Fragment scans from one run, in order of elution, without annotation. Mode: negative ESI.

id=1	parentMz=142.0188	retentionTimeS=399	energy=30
# m/z,intensité
96.9002,100

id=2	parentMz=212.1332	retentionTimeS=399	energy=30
# m/z,intensité
92.0491,33
134.0267,6
136.0422,25
140.9999,35
146.0959,51
148.1116,100
156.0109,23
212.1349,8

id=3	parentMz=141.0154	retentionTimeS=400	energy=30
# m/z,intensité
80.2066,91
83.3996,87
95.5278,82
105.8480,100
110.1324,99

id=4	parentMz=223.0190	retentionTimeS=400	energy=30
# m/z,intensité
116.9712,8
141.0153,100

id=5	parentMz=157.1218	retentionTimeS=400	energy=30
# m/z,intensité
75.0073,10
89.0230,5
93.0524,12
98.9376,20
107.0278,3
113.9246,83
157.1219,100

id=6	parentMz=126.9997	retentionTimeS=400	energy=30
# m/z,intensité
102.6250,97
114.4445,100

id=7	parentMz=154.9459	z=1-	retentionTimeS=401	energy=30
# m/z,intensité
72.9914,5
107.9452,1
130.9918,1
154.9458,100

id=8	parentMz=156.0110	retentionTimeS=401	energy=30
# m/z,intensité
78.9718,1
79.9797,3
92.0489,49
156.0109,100

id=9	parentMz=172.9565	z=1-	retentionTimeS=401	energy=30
# m/z,intensité
76.9684,2
154.9458,100
154.9759,1
172.9565,20

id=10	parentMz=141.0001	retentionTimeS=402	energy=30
# m/z,intensité
75.2023,99
98.1050,100

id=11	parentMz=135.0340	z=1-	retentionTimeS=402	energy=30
# m/z,intensité
128.8728,94
131.3104,100

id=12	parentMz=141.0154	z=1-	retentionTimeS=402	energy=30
# m/z,intensité
83.3049,100
87.0540,97

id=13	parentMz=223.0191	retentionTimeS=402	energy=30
# m/z,intensité
72.7494,4
75.8606,4
141.0153,100
170.9214,4

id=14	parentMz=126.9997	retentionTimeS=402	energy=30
# m/z,intensité
82.2012,100
93.1328,96
104.7992,90

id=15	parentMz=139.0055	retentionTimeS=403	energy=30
# m/z,intensité
96.9585,100
105.3473,3
116.6256,4
139.0052,32

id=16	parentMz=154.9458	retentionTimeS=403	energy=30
# m/z,intensité
72.9914,6
83.4678,1
89.4902,1
154.9458,100

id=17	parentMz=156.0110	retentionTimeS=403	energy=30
# m/z,intensité
78.9718,1
79.9795,3
92.0490,49
156.0110,100

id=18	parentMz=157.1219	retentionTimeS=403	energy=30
# m/z,intensité
75.0073,6
89.0228,4
93.0527,4
98.9376,19
105.1129,3
113.9247,78
114.9327,3
157.1219,100

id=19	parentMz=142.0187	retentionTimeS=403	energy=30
# m/z,intensité
92.5428,100
122.9211,81

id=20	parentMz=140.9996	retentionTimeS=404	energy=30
# m/z,intensité
97.8710,90
98.5191,99
98.9541,100
127.6699,88

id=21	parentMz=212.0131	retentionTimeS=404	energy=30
# m/z,intensité
92.0490,27
136.0421,22
140.9999,30
146.0959,50
148.1117,100
156.0109,22
212.0157,5

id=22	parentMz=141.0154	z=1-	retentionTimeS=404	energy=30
# m/z,intensité
83.1565,74
84.1656,67
99.0043,80
104.2175,60
141.0177,100

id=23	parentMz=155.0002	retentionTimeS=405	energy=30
# m/z,intensité
72.9915,100
120.8463,19
125.9314,19
125.9443,16

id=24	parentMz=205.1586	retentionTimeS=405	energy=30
# m/z,intensité
76.4104,1
81.6904,2
173.5004,1
203.1672,2
205.1585,100

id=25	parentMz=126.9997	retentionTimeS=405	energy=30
# m/z,intensité
78.0462,76
123.0474,100

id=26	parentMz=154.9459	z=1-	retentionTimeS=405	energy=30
# m/z,intensité
72.9915,5
113.9884,1
154.9459,100

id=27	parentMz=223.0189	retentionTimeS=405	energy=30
# m/z,intensité
105.0877,4
116.9715,6
141.0154,100
141.0521,5
203.1625,8

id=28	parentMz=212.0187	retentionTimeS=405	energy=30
# m/z,intensité
92.0490,30
136.0421,24
141.0000,33
146.0959,44
148.1117,100
156.0109,21

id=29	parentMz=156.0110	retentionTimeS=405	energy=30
# m/z,intensité
78.9719,1
79.9794,2
92.0490,48
114.9804,1
156.0110,100

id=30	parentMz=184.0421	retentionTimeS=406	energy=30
# m/z,intensité
76.9682,3
94.9790,2
105.1096,2
145.9463,2
165.0549,2
166.0314,8
184.0421,100

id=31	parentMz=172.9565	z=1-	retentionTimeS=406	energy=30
# m/z,intensité
76.9683,2
154.9458,100
154.9764,1
172.9565,21

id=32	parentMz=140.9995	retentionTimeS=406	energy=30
# m/z,intensité
92.6897,100
96.3877,96
104.2004,96

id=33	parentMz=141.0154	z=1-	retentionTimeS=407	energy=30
# m/z,intensité
97.7320,90
101.1468,100

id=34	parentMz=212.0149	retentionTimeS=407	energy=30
# m/z,intensité
92.0489,35
136.0419,25
141.0000,32
146.0959,46
148.1116,100
156.0110,24

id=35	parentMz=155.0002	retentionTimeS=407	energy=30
# m/z,intensité
72.9914,100
82.3377,24
98.1242,23

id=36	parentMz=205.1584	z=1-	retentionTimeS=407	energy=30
# m/z,intensité
71.9919,2
73.8875,1
175.0469,2
205.1586,100

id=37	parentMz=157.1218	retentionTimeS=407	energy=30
# m/z,intensité
75.0071,11
89.9075,4
93.0523,12
98.9374,22
113.9246,83
114.8865,4
157.1218,100

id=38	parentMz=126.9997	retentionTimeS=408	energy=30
# m/z,intensité
71.1854,91
75.5118,100
113.3804,89

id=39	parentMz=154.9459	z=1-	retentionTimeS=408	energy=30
# m/z,intensité
72.9914,6
98.1082,1
101.8605,1
154.9458,100

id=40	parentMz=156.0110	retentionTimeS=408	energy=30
# m/z,intensité
78.9718,2
79.9795,4
92.0490,43
110.8992,1
113.9475,1
156.0110,100

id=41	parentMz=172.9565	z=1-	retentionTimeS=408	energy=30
# m/z,intensité
76.9682,2
154.9154,1
154.9458,100
172.9565,19

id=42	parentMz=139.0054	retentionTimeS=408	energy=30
# m/z,intensité
96.9586,100
126.8454,4
139.0051,30

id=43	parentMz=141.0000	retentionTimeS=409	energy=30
# m/z,intensité
72.5095,77
75.9889,100
79.5988,89
103.5760,84

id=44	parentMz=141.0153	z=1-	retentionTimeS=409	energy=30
# m/z,intensité
72.2250,88
74.4331,100
79.8268,92

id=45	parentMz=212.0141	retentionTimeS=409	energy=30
# m/z,intensité
92.0489,35
134.0265,5
136.0421,23
140.9999,34
146.0958,46
148.1116,100
156.0108,22

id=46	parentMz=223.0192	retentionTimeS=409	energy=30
# m/z,intensité
99.0046,5
141.0153,100
148.8627,5
197.2128,29

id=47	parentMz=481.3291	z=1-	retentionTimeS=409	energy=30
# m/z,intensité
70.9874,89
91.8730,71
115.9309,70
191.1385,86
391.2315,100
457.4453,82

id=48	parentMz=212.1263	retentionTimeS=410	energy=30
# m/z,intensité
92.0489,33
134.0265,5
136.0423,19
141.0000,32
146.0959,46
148.1116,100
156.0106,25
212.1225,10

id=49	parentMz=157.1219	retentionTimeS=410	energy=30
# m/z,intensité
75.0069,11
89.0225,4
93.0519,9
96.9745,3
98.9375,14
113.0947,3
113.9247,81
114.9319,3
157.1219,100

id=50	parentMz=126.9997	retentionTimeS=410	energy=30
# m/z,intensité
93.0074,100

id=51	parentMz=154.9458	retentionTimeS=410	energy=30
# m/z,intensité
72.9914,4
79.7046,2
113.2923,2
154.9458,100

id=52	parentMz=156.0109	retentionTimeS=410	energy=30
# m/z,intensité
78.9716,3
79.9796,2
92.0490,45
156.0110,100

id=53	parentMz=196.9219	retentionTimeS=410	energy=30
# m/z,intensité
73.4540,89
74.6361,73
136.6901,78
152.8980,83
154.9467,93
176.9283,100

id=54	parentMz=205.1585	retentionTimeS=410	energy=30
# m/z,intensité
78.1412,1
80.7186,2
108.0089,1
130.4256,1
132.5643,1
205.1585,100

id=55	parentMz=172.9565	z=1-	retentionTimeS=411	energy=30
# m/z,intensité
76.9684,2
154.9458,100
154.9757,1
172.9565,20

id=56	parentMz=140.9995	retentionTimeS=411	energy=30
# m/z,intensité
89.5292,93
106.2867,97
135.1617,100

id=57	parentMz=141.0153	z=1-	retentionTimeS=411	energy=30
# m/z,intensité
134.6725,96
135.0824,100

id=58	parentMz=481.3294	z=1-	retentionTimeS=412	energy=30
# m/z,intensité
74.9972,67
83.0848,59
318.6805,72
391.2314,100
435.1677,68

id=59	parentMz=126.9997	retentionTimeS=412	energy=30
# m/z,intensité
70.0367,100

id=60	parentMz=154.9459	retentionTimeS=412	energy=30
# m/z,intensité
72.9915,7
85.3711,1
154.9458,100

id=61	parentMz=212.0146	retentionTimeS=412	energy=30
# m/z,intensité
92.0490,31
134.0266,6
136.0421,23
140.9998,34
146.0959,47
148.1116,100
156.0111,22
212.0139,7

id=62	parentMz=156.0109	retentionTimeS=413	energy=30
# m/z,intensité
78.9718,2
79.9796,3
92.0490,46
101.9114,1
156.0110,100

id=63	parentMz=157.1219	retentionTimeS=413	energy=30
# m/z,intensité
75.0073,17
83.0889,2
89.0232,3
93.0525,11
98.9374,22
107.0762,3
113.0954,3
113.9246,78
114.9331,3
157.1218,100

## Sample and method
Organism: Homo sapiens
Instrument: Thermo Q Exactive Plus Orbitrap
Time: time point 5
Material: jejunum lumen supernatant
Method: CSH, negative mode
Sample: factor: Time point 5
Data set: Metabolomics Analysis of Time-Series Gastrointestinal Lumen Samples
